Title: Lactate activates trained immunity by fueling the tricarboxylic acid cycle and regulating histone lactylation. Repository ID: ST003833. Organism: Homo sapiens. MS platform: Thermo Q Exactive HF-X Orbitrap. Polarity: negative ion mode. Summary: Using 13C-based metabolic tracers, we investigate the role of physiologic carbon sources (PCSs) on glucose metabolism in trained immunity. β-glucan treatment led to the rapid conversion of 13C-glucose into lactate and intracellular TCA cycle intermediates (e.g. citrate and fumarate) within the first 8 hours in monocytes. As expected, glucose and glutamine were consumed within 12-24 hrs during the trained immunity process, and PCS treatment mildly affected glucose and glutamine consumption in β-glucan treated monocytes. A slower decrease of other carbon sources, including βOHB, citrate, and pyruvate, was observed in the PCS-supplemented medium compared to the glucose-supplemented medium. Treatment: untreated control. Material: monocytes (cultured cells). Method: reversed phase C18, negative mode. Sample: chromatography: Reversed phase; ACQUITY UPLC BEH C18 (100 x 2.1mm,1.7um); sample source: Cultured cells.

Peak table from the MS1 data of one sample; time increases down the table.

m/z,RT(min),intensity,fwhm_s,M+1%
488.9408,1.83,1.0e4,16,-
476.0938,1.83,3.2e3,6,-
448.0290,1.84,9.8e3,18,-
412.9645,1.84,2.7e3,14,-
397.1180,1.84,2.4e3,5,-
568.9203,1.85,5.1e3,18,-
471.9319,1.85,4.7e3,19,-
527.0025,1.85,4.4e3,17,-
566.9193,1.85,3.6e3,17,-
451.0220,1.85,2.8e3,8,-
437.1130,1.85,2.1e3,11,-
466.9237,1.85,1.9e3,33,-
469.2060,1.85,4.2e3,11,-
567.9208,1.85,2.8e3,17,-
468.1368,1.85,2.3e3,18,-
564.9198,1.85,2.2e3,12,-
470.9302,1.86,7.5e3,17,-
469.9317,1.86,7.4e3,17,-
565.9207,1.87,3.5e3,17,-
461.0616,1.87,3.3e3,6,-
392.0890,1.87,1.0e4,20,-
465.0196,1.87,3.4e3,23,-
494.9591,1.87,3.0e3,11,-
490.9417,1.88,1.6e4,17,11
639.1310,1.88,1.4e4,11,-
487.9422,1.88,1.2e4,17,-
472.9311,1.88,1.1e4,18,-
468.9311,1.88,4.2e3,17,-
571.1330,1.88,3.9e3,7,24
409.9649,1.88,1.8e3,7,-
484.9431,1.89,8.3e3,17,12
406.9658,1.89,1.8e3,17,-
474.9334,1.89,4.9e3,11,-
405.0184,1.89,2.0e3,14,-
461.0796,1.89,1.9e3,6,-
489.9424,1.90,7.2e3,16,-
466.9326,1.90,6.8e3,17,-
638.1349,1.90,3.7e3,9,-
453.1443,1.90,2.7e3,4,-
545.1460,1.91,5.9e3,12,18
